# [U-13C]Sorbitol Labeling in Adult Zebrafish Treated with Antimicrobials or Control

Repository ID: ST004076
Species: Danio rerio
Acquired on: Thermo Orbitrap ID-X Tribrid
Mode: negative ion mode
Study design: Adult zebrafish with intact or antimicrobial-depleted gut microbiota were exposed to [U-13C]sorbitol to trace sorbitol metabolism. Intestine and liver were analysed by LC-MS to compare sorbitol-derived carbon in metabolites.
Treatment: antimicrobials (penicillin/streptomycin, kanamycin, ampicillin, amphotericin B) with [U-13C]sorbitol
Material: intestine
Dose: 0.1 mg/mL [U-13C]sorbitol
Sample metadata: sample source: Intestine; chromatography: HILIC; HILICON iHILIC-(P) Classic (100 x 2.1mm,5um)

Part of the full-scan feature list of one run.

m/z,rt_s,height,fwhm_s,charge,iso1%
83.025,470,1.0e4,8,-,-
168.078,470,6.1e3,8,-,-
116.072,470,1.5e4,11,-,-
166.039,471,1.4e4,7,-,-
297.108,471,9.1e3,7,1,8
188.020,471,5.1e3,4,-,-
168.036,471,3.8e3,8,-,-
174.958,474,6.5e3,11,-,-
132.066,475,4.7e3,9,-,-
212.065,476,1.3e4,13,1,9
131.059,476,1.2e4,9,-,-
283.114,476,9.4e3,13,-,-
141.021,476,4.8e3,3,-,-
89.044,476,1.4e5,4,-,-
392.202,476,1.6e4,7,1,13
243.099,476,8.9e3,11,-,-
212.067,476,8.7e3,11,1,13
96.970,476,5.9e3,3,-,-
157.125,476,4.6e3,19,-,-
83.025,476,4.1e3,5,-,-
261.133,477,8.3e4,6,1,3
112.052,477,3.4e4,11,1,4
165.042,477,7.8e3,5,-,-
243.101,477,5.5e3,13,-,-
262.135,477,3.7e3,8,-,-
89.025,478,1.1e5,3,-,-
130.065,479,3.2e4,10,-,-
90.045,479,7.3e3,11,-,-
88.038,479,7.2e3,2,-,-
165.041,480,3.1e4,8,1,4
125.900,480,2.8e4,8,-,-
131.060,480,3.8e3,2,-,-
117.019,480,1.8e4,15,-,-
114.937,482,9.4e3,4,-,-
101.025,482,5.0e3,5,-,-
147.031,482,4.7e3,13,-,-
99.008,482,5.2e3,5,-,-
170.043,483,6.9e3,8,-,-
135.032,483,6.3e3,10,-,-
91.050,483,5.1e3,5,-,-
87.009,483,3.9e3,5,-,-
116.072,484,5.4e3,7,-,-
116.935,484,3.8e3,4,-,-
254.015,485,1.3e4,20,-,-
226.998,485,5.5e3,16,1,27
75.009,485,1.0e4,11,-,-
165.042,485,4.1e3,5,-,-
155.002,486,1.3e5,4,-,-
387.166,486,5.8e3,8,-,-
99.009,486,4.7e3,5,-,-
113.000,486,4.0e3,7,-,-
300.122,486,3.8e3,8,-,-
345.143,487,3.9e3,6,-,-
89.025,488,1.4e5,4,-,-
191.056,488,4.3e3,13,-,-
242.080,489,4.5e4,7,1,5
375.154,489,9.1e3,6,1,16
75.009,489,6.4e3,9,-,-
319.091,489,5.0e3,11,-,-
74.025,490,1.2e5,7,-,-
200.056,490,4.1e3,5,-,-
123.902,491,1.2e5,7,-,-
317.120,491,1.4e4,8,1,13
292.072,491,5.4e3,11,-,-
316.126,491,4.3e3,3,-,-
111.020,491,3.9e3,12,-,-
119.037,491,9.4e3,11,-,-
200.054,491,7.2e3,8,-,-
112.988,491,5.9e3,19,-,-
118.053,492,2.4e4,8,-,-
118.054,492,1.5e4,10,-,-
147.030,492,1.3e4,41,-,-
203.050,492,7.8e3,6,-,-
118.055,492,6.2e3,9,-,-
125.900,493,5.8e4,18,-,-
74.025,493,8.9e4,3,-,-
145.014,493,7.1e3,10,-,-
116.934,493,6.7e3,17,-,-
149.045,493,4.2e3,7,-,-
171.030,494,1.8e4,5,-,-
146.966,494,1.7e4,16,-,-
73.030,494,2.1e4,20,-,-
156.991,494,1.3e4,20,-,-
87.009,494,8.7e3,17,-,-
130.087,495,2.2e4,22,-,-
142.020,496,1.2e4,21,-,-
288.033,496,9.0e3,8,-,-
147.946,496,6.2e3,21,-,-
407.119,496,5.1e3,8,-,-
123.902,496,1.3e5,9,-,-
217.003,496,3.1e4,18,-,-
108.012,496,8.0e3,7,-,-
285.059,496,5.2e3,7,-,-
127.040,496,4.3e3,6,-,-
89.025,497,1.4e5,9,-,-
99.009,497,8.9e4,10,1,2
266.052,497,7.7e4,8,1,3
182.989,497,7.5e4,14,-,-
114.936,497,2.7e4,15,-,-
94.981,497,2.6e4,16,-,-
174.957,497,2.5e4,18,-,-
68.996,497,1.9e4,18,-,-
129.019,497,7.5e3,15,-,-
96.970,497,4.5e3,7,-,-
171.030,497,2.4e4,5,-,-
134.895,497,7.2e3,12,-,-
168.024,497,6.3e3,6,1,16
230.018,497,3.9e3,8,-,-
99.009,498,8.5e4,4,1,2
127.897,498,7.3e3,20,-,-
335.049,498,5.8e3,5,-,-
112.052,498,5.4e3,7,-,-
185.045,498,5.1e3,10,-,-
280.031,498,4.3e3,8,-,-
108.013,498,4.2e3,7,-,-
202.079,498,4.0e3,20,-,-
88.041,499,8.1e4,4,-,-
120.038,499,1.1e4,6,-,-
119.037,499,1.1e4,8,-,-
415.105,499,8.8e3,8,1,22
185.009,499,8.0e3,6,-,-
130.062,499,7.6e3,3,-,-
230.016,499,6.5e3,7,-,-
208.984,499,4.7e3,3,-,-
248.042,499,9.0e4,7,1,3
154.018,499,9.7e3,6,-,-
292.036,499,5.6e3,5,-,-
383.115,499,5.1e3,7,1,20
73.030,500,7.7e3,5,-,-
328.071,501,7.1e3,5,-,-
94.981,501,5.8e3,2,-,-
125.900,502,2.7e4,3,-,-
117.020,505,1.2e4,7,-,-
155.003,505,8.7e3,9,-,-
125.007,506,7.0e4,6,-,-
124.004,506,6.3e4,4,-,-
81.953,506,5.3e3,9,-,-
131.035,506,4.0e3,3,-,-
249.035,506,3.9e3,6,-,-
127.897,506,3.7e3,3,-,-
499.053,507,7.4e4,6,-,-
99.009,507,7.3e3,8,-,-
150.024,507,6.0e3,7,-,-
250.025,507,2.7e4,7,1,15
250.021,507,1.3e4,5,-,-
81.953,507,5.9e3,4,-,-
106.981,507,5.0e3,6,-,-
150.023,508,1.2e4,7,-,-
501.048,508,1.1e4,6,1,10
118.051,508,4.7e3,6,-,-
374.037,508,4.4e3,6,-,-
624.067,508,1.1e4,6,-,-
89.025,508,6.1e3,4,-,-
500.055,508,5.5e3,7,-,-
173.424,508,5.3e3,9,-,-
173.423,509,5.3e3,12,-,-
126.000,509,4.7e3,5,-,-
124.012,509,3.2e4,12,1,13
124.052,509,1.0e4,7,-,-
123.998,509,9.2e3,4,-,-
123.950,509,5.7e3,8,-,-
125.005,510,2.1e4,8,-,-
124.017,510,1.1e4,5,-,-
123.964,510,6.8e3,6,-,-
147.031,510,4.8e3,8,-,-
106.981,510,4.7e3,10,-,-
206.012,510,6.9e3,21,-,-
466.124,510,5.3e3,8,-,-
124.011,511,5.4e4,12,1,11
124.014,511,2.0e4,6,-,-
124.002,511,2.0e4,6,-,-
406.103,511,4.7e3,8,-,-
281.088,511,3.0e4,9,1,10
245.043,511,7.3e3,12,-,-
341.109,511,6.3e3,13,-,-
401.131,513,1.4e4,10,-,-
206.010,513,1.2e4,21,-,-
245.045,513,4.7e3,11,-,-
254.018,514,3.8e3,2,-,-
89.025,515,9.5e4,2,-,-
174.958,515,5.3e3,9,-,-
103.041,515,5.0e3,4,-,-
156.992,517,4.7e3,5,-,-
119.976,517,7.4e3,10,-,-
79.958,518,1.4e5,4,-,-
88.041,518,5.9e4,9,-,-
116.935,519,5.6e3,11,-,-
124.991,519,4.4e3,11,-,-
89.025,520,1.4e5,6,1,1
79.958,520,1.1e5,5,-,-
132.868,520,1.0e4,25,-,-
102.056,520,1.4e4,8,-,-
89.025,521,1.4e5,2,1,1
191.067,521,5.3e3,8,-,-
99.009,521,4.2e3,15,-,-
162.982,522,2.2e4,10,-,-
127.897,522,8.8e3,31,-,-
196.054,522,4.9e3,8,1,24
122.976,522,4.1e3,11,-,-
130.087,523,2.8e4,18,-,-
271.004,523,1.5e4,27,1,6
146.966,523,1.7e4,5,-,-
208.985,523,5.4e3,7,-,-
127.015,523,4.9e3,18,-,-
134.894,523,3.9e3,9,-,-
141.020,524,1.0e4,27,-,-
365.136,525,4.1e3,9,-,-
292.058,525,3.9e3,8,-,-
128.035,526,5.8e4,6,-,-
75.009,526,4.0e3,5,-,-
230.039,527,3.9e3,13,-,-
109.041,527,6.1e3,25,-,-
79.958,527,4.9e3,4,-,-
74.025,528,8.8e4,2,-,-
119.038,528,4.5e3,7,-,-
134.866,528,5.4e3,11,-,-
466.124,528,4.0e3,10,-,-
313.113,529,1.2e4,8,1,15
120.039,529,8.8e3,6,-,-
227.067,529,6.5e3,11,-,-
128.036,530,7.6e4,4,1,3
347.104,530,1.5e4,12,1,11
227.065,530,1.1e4,13,-,-
101.025,530,4.9e3,8,-,-
291.131,530,1.4e4,7,-,-
146.059,530,1.2e4,10,1,8
165.042,530,4.3e3,10,-,-
487.179,531,1.7e4,8,-,-
208.057,531,4.9e3,13,-,-
112.052,533,7.2e3,4,-,-
87.045,533,4.0e3,13,-,-
143.036,533,3.8e3,6,-,-
123.902,533,1.2e5,2,-,-
131.035,533,7.7e4,3,1,2
401.131,533,6.9e4,15,1,12
128.035,533,4.7e4,5,-,-
377.086,533,7.9e3,15,1,16
156.028,533,4.2e3,10,-,-
165.040,534,1.2e4,13,-,-
175.026,534,6.3e3,5,-,-
180.031,534,4.3e3,4,-,-
131.035,535,7.7e4,7,-,-
221.066,535,4.6e3,18,-,-
96.970,536,4.6e3,7,-,-
146.046,536,9.0e4,8,1,3
404.105,537,2.3e4,14,1,14
123.902,537,1.4e5,7,-,-
226.996,537,1.0e4,11,-,-
342.112,537,5.8e3,19,-,-
106.041,537,5.6e3,13,-,-
155.065,538,4.7e3,28,-,-
103.040,539,2.7e4,13,-,-
87.009,539,7.6e3,8,-,-
87.003,539,3.8e3,9,-,-
125.900,539,7.2e4,24,-,-
68.996,540,3.1e4,16,-,-
114.936,540,5.3e4,5,1,1
254.016,540,4.4e4,11,-,-
320.092,540,2.4e4,8,1,13
146.966,541,2.4e4,8,-,-
239.077,541,2.2e4,7,1,7
106.041,541,4.9e3,5,-,-
242.051,541,4.9e3,7,-,-
294.029,541,3.8e3,11,-,-
162.982,542,2.9e4,12,-,-
179.056,542,1.3e4,12,-,-
236.006,542,3.9e3,5,-,-
146.025,543,4.3e3,18,-,-
114.936,543,6.0e4,15,1,1
101.025,543,4.0e3,7,-,-
114.020,545,2.7e4,7,1,4
175.019,545,6.9e3,2,-,-
213.049,545,5.4e3,8,-,-
83.025,546,6.3e3,4,-,-
95.025,546,5.9e3,10,-,-
113.036,546,1.1e5,8,1,1
200.050,546,6.8e4,8,1,2
214.048,546,6.3e3,8,-,-
174.077,546,4.3e3,10,-,-
351.058,548,2.6e4,7,1,13
174.017,548,5.2e3,13,-,-
74.025,548,4.2e3,11,-,-
187.072,549,5.1e3,12,-,-
115.004,550,7.5e4,10,1,2
238.021,550,8.1e4,8,-,-
87.009,551,4.6e4,10,1,2
175.029,551,5.0e4,5,-,-
141.020,551,1.1e4,23,-,-
213.017,552,5.1e3,8,-,-
211.001,553,4.4e3,13,-,-
114.020,553,4.4e3,5,-,-
186.038,553,7.5e3,9,-,-
371.083,554,4.8e3,7,1,17
101.024,554,1.3e4,25,-,-
74.025,555,1.1e5,9,1,1
179.057,555,4.4e3,4,-,-
195.051,556,1.4e5,7,1,2
123.902,556,1.4e5,4,-,-
288.120,556,1.0e4,8,1,12
346.056,556,3.9e3,10,1,21
89.025,556,1.3e5,3,-,-
446.152,556,1.2e4,8,1,17
88.041,556,3.9e3,5,-,-
221.068,557,3.9e3,10,-,-
196.054,557,3.9e3,7,-,-
125.900,557,7.9e4,18,-,-
141.014,557,4.3e3,9,-,-
119.032,557,3.9e3,4,-,-
161.046,558,1.1e5,9,1,3
110.985,558,1.1e5,10,-,-
377.086,558,1.1e4,11,1,15
221.066,558,6.8e3,10,-,-
401.131,559,1.3e5,8,1,9
78.959,559,8.7e4,10,-,-
254.016,559,7.2e4,9,1,3
404.105,559,4.8e4,8,1,10
236.004,559,7.2e3,13,1,11
453.102,559,4.0e3,7,-,-
143.035,559,8.4e3,51,-,-
226.998,559,6.5e3,8,-,-
104.037,560,9.1e3,7,-,-
99.008,560,5.5e3,16,-,-
104.038,560,3.9e3,8,-,-
379.083,560,3.8e3,9,-,-
101.024,560,1.6e4,26,-,-
141.019,561,1.0e4,12,-,-
226.996,562,1.3e4,12,-,-
101.025,562,6.5e3,4,-,-
101.061,562,4.9e3,41,-,-
174.957,562,8.0e4,30,-,-
118.993,562,8.9e3,20,-,-
106.041,562,5.2e3,11,-,-
302.136,563,4.3e4,8,1,10
88.004,563,5.7e3,37,-,-
120.038,563,2.1e4,3,1,8
147.946,563,9.2e3,32,-,-
149.944,563,5.3e3,21,-,-
182.989,564,9.1e4,37,-,-
143.107,564,4.3e3,41,-,-
76.970,565,4.1e3,23,-,-
162.982,565,3.4e4,42,-,-
83.025,565,1.7e4,13,-,-
75.009,565,9.5e3,10,-,-
156.991,566,2.5e4,42,-,-
132.868,566,6.9e3,30,-,-
156.001,566,4.2e3,45,-,-
146.966,567,7.0e4,17,-,-
106.041,567,8.6e3,4,-,-
73.029,568,3.5e4,21,-,-
116.072,568,1.8e4,35,-,-
256.091,568,4.6e3,8,-,-
131.083,570,1.1e5,7,1,2
195.051,570,4.1e4,7,-,-
124.007,570,3.0e4,21,-,-
96.970,570,1.1e4,15,-,-
129.056,570,5.5e3,45,-,-
237.084,570,7.5e3,9,-,-
117.019,571,3.7e4,7,-,-
286.060,571,7.2e3,9,-,-
205.035,571,3.8e3,10,-,-
242.051,573,1.4e4,9,1,6
112.999,573,6.8e3,26,-,-
215.032,573,1.3e4,7,1,10
99.006,574,7.4e3,29,-,-
286.104,574,5.1e3,13,-,-
94.981,575,5.6e4,20,-,-
174.957,576,9.6e4,17,-,-
296.051,576,5.2e3,8,-,-
99.020,576,3.9e3,43,-,-
299.026,576,3.8e3,7,-,-
117.019,576,5.6e4,13,-,-
124.007,576,1.2e4,7,-,-
115.040,576,6.9e3,31,-,-
182.989,577,9.1e4,24,-,-
135.030,577,6.0e3,19,-,-
82.041,577,4.5e3,21,-,-
112.052,578,1.3e4,37,-,-
267.072,578,7.6e3,11,1,11
73.029,578,3.2e4,4,-,-
202.079,578,7.6e3,42,-,-
159.030,579,8.9e3,11,1,8
78.959,579,5.4e3,9,-,-
121.031,579,4.9e3,17,-,-
124.040,579,4.2e3,48,1,16
143.021,579,3.9e3,34,-,-
255.233,579,2.6e4,43,-,-
141.020,579,1.3e4,21,-,-
111.020,579,4.8e3,34,-,-
118.051,581,3.8e3,9,-,-
142.020,581,2.2e4,41,-,-
249.055,581,1.4e4,8,1,11
96.969,581,4.8e3,3,-,-
217.003,582,4.1e4,41,-,-
428.059,582,1.7e4,9,1,14
347.054,582,1.3e4,6,-,-
368.038,582,7.5e3,10,-,-
409.051,582,7.3e3,7,1,18
270.101,582,6.6e3,44,-,-
693.119,582,4.7e3,6,1,30
431.033,582,4.0e3,10,-,-
